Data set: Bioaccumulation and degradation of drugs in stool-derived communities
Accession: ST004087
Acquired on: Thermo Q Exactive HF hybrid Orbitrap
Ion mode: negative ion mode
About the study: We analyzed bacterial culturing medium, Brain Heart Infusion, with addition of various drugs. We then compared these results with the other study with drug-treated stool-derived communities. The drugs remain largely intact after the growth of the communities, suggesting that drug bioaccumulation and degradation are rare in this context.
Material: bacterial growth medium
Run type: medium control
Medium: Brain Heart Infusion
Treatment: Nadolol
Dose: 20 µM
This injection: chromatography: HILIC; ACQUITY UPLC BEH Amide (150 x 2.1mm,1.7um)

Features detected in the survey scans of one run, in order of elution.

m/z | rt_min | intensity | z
430.220 | 1.59 | 1.6e5 | -
236.056 | 1.59 | 6.8e5 | 1
414.188 | 1.59 | 3.7e5 | -
184.043 | 1.59 | 2.9e5 | -
460.230 | 1.59 | 1.9e5 | -
302.092 | 1.59 | 1.8e5 | -
260.970 | 1.59 | 1.4e5 | -
621.326 | 1.59 | 1.3e5 | -
330.052 | 1.59 | 1.3e5 | -
321.109 | 1.60 | 4.0e5 | 1
470.160 | 1.60 | 3.5e5 | -
261.079 | 1.60 | 2.9e5 | -
257.114 | 1.60 | 2.0e5 | -
522.177 | 1.60 | 1.7e5 | -
145.031 | 1.60 | 1.4e5 | -
61.987 | 1.61 | 9.0e5 | -
188.056 | 1.61 | 7.7e5 | -
362.150 | 1.61 | 5.0e5 | 1
478.186 | 1.61 | 3.1e5 | -
189.040 | 1.61 | 2.7e5 | -
410.134 | 1.61 | 2.2e5 | -
174.022 | 1.61 | 1.9e5 | -
286.061 | 1.61 | 1.8e5 | -
217.013 | 1.61 | 1.5e5 | -
236.999 | 1.61 | 1.5e5 | -
232.932 | 1.61 | 1.3e5 | -
247.063 | 1.61 | 1.0e6 | -
160.061 | 1.61 | 9.1e5 | -
177.022 | 1.61 | 8.7e5 | -
101.024 | 1.61 | 8.5e5 | -
82.953 | 1.61 | 7.7e5 | -
239.077 | 1.61 | 7.4e5 | -
393.134 | 1.61 | 6.9e5 | 1
129.019 | 1.61 | 6.5e5 | -
268.105 | 1.61 | 5.3e5 | -
170.023 | 1.61 | 4.2e5 | -
222.063 | 1.61 | 4.1e5 | -
191.001 | 1.61 | 3.9e5 | -
197.042 | 1.61 | 3.7e5 | -
389.168 | 1.61 | 3.3e5 | -
446.214 | 1.61 | 3.0e5 | -
246.067 | 1.61 | 2.7e5 | -
165.019 | 1.61 | 2.2e5 | -
314.136 | 1.61 | 2.1e5 | -
187.022 | 1.61 | 2.1e5 | -
292.996 | 1.61 | 1.9e5 | -
73.029 | 1.61 | 1.8e5 | -
87.022 | 1.61 | 1.7e5 | -
437.241 | 1.61 | 1.6e5 | -
294.119 | 1.61 | 1.4e5 | -
254.089 | 1.62 | 1.0e6 | -
218.960 | 1.62 | 7.0e5 | -
469.231 | 1.62 | 6.7e5 | 1
440.166 | 1.62 | 3.6e5 | -
383.144 | 1.62 | 3.1e5 | -
147.026 | 1.62 | 3.0e5 | -
175.061 | 1.62 | 3.0e5 | -
253.093 | 1.62 | 2.7e5 | -
181.017 | 1.62 | 2.7e5 | -
327.078 | 1.62 | 2.3e5 | -
461.087 | 1.62 | 2.2e5 | -
80.964 | 1.62 | 2.2e5 | -
339.096 | 1.62 | 1.8e5 | -
347.146 | 1.62 | 1.7e5 | -
183.077 | 1.62 | 1.6e5 | -
207.008 | 1.62 | 1.6e5 | -
239.015 | 1.62 | 1.5e5 | -
381.019 | 1.62 | 1.4e5 | -
224.079 | 1.62 | 1.4e5 | -
317.007 | 1.62 | 1.4e5 | -
345.130 | 1.62 | 1.3e5 | -
277.096 | 1.63 | 8.8e5 | 1
325.081 | 1.63 | 5.7e5 | -
242.116 | 1.63 | 5.4e5 | -
376.174 | 1.63 | 4.6e5 | -
614.287 | 1.63 | 2.1e5 | -
457.230 | 1.63 | 2.0e5 | -
402.188 | 1.63 | 2.0e5 | -
249.037 | 1.63 | 1.3e5 | -
61.987 | 1.63 | 8.2e5 | -
60.280 | 1.63 | 7.0e5 | -
60.279 | 1.63 | 7.0e5 | -
180.052 | 1.63 | 5.5e5 | -
372.160 | 1.63 | 4.5e5 | -
285.055 | 1.63 | 4.3e5 | -
505.229 | 1.63 | 3.7e5 | -
233.028 | 1.63 | 3.6e5 | -
374.172 | 1.63 | 3.4e5 | -
107.035 | 1.63 | 3.0e5 | -
313.131 | 1.63 | 2.5e5 | -
653.353 | 1.63 | 1.7e5 | -
315.028 | 1.63 | 1.6e5 | -
301.012 | 1.63 | 1.4e5 | -
60.530 | 1.63 | 1.3e5 | -
72.992 | 1.63 | 1.3e5 | -
387.050 | 1.64 | 3.9e5 | -
113.988 | 1.64 | 3.3e5 | -
779.293 | 1.64 | 2.4e5 | -
120.811 | 1.64 | 1.9e5 | -
91.004 | 1.64 | 1.5e5 | -
133.611 | 1.64 | 1.4e5 | -
220.098 | 1.65 | 3.5e5 | -
341.044 | 1.65 | 3.2e5 | -
243.044 | 1.65 | 2.3e5 | -
616.299 | 1.65 | 2.1e5 | -
395.077 | 1.65 | 1.9e5 | -
139.006 | 1.65 | 1.8e5 | -
197.129 | 1.66 | 1.3e6 | 1
527.182 | 1.66 | 1.7e5 | -
353.025 | 1.66 | 1.3e5 | -
288.975 | 1.66 | 4.8e5 | -
224.005 | 1.66 | 1.4e5 | -
140.035 | 1.67 | 4.9e5 | -
208.061 | 1.67 | 4.8e5 | -
167.055 | 1.67 | 3.6e5 | -
309.107 | 1.67 | 3.1e5 | -
273.109 | 1.67 | 3.0e5 | -
529.125 | 1.67 | 3.0e5 | -
237.007 | 1.67 | 2.8e5 | -
282.039 | 1.67 | 2.5e5 | -
460.121 | 1.67 | 2.3e5 | -
267.010 | 1.67 | 2.0e5 | -
121.297 | 1.67 | 2.0e5 | -
358.162 | 1.67 | 1.4e5 | -
257.005 | 1.67 | 1.4e5 | -
495.118 | 1.68 | 8.1e5 | 1
135.058 | 1.68 | 5.7e5 | -
518.226 | 1.68 | 4.2e5 | 1
329.020 | 1.68 | 4.0e5 | -
388.993 | 1.68 | 3.5e5 | -
299.034 | 1.68 | 3.3e5 | -
152.035 | 1.68 | 3.3e5 | -
373.089 | 1.68 | 2.9e5 | -
494.122 | 1.68 | 2.7e5 | -
487.114 | 1.68 | 1.7e5 | -
389.062 | 1.68 | 1.7e5 | -
121.299 | 1.68 | 1.5e5 | -
342.987 | 1.68 | 1.3e6 | 1
379.082 | 1.68 | 4.8e5 | -
471.174 | 1.68 | 3.5e5 | -
404.131 | 1.68 | 3.4e5 | -
413.183 | 1.68 | 2.6e5 | -
542.227 | 1.68 | 2.1e5 | -
285.019 | 1.68 | 1.7e5 | -
383.991 | 1.68 | 1.7e5 | -
327.024 | 1.69 | 1.4e6 | -
110.024 | 1.69 | 8.6e5 | -
60.766 | 1.69 | 7.6e5 | -
333.094 | 1.69 | 7.0e5 | -
60.765 | 1.69 | 5.8e5 | -
72.268 | 1.69 | 4.8e5 | -
72.266 | 1.69 | 4.4e5 | -
311.050 | 1.69 | 3.5e5 | -
421.093 | 1.69 | 2.9e5 | -
234.956 | 1.69 | 2.3e5 | -
361.089 | 1.69 | 2.3e5 | -
496.158 | 1.69 | 1.5e5 | -
421.068 | 1.69 | 1.4e5 | -
166.050 | 1.69 | 1.4e5 | -
347.073 | 1.70 | 1.2e6 | 1
518.145 | 1.70 | 6.7e5 | -
200.056 | 1.70 | 6.6e5 | -
339.065 | 1.70 | 6.5e5 | -
452.131 | 1.70 | 4.8e5 | -
244.059 | 1.70 | 4.6e5 | -
459.174 | 1.70 | 4.3e5 | -
405.115 | 1.70 | 3.6e5 | -
385.088 | 1.70 | 3.4e5 | -
381.061 | 1.70 | 3.3e5 | -
570.242 | 1.70 | 2.8e5 | -
504.184 | 1.70 | 2.6e5 | -
455.252 | 1.70 | 2.3e5 | -
416.131 | 1.70 | 2.2e5 | -
371.071 | 1.70 | 2.1e5 | -
468.076 | 1.70 | 2.0e5 | -
205.091 | 1.70 | 1.9e5 | -
487.133 | 1.70 | 1.9e5 | -
391.136 | 1.70 | 1.9e5 | -
432.126 | 1.70 | 1.8e5 | -
517.216 | 1.70 | 1.7e5 | -
360.998 | 1.70 | 1.5e5 | -
89.264 | 1.70 | 1.4e5 | -
544.169 | 1.71 | 1.4e6 | 1
448.158 | 1.71 | 9.0e5 | -
136.028 | 1.71 | 5.3e5 | -
118.040 | 1.71 | 4.3e5 | -
451.066 | 1.71 | 3.8e5 | -
503.200 | 1.71 | 2.9e5 | -
534.293 | 1.71 | 2.9e5 | -
344.074 | 1.71 | 2.7e5 | -
288.109 | 1.71 | 2.3e5 | -
92.024 | 1.71 | 4.1e5 | -
103.003 | 1.71 | 3.6e5 | -
181.036 | 1.71 | 2.0e5 | -
507.140 | 1.71 | 1.9e5 | -
252.088 | 1.71 | 1.9e5 | -
472.103 | 1.71 | 1.8e5 | -
437.241 | 1.71 | 1.6e5 | -
153.030 | 1.71 | 1.4e5 | -
245.077 | 1.71 | 1.3e5 | -
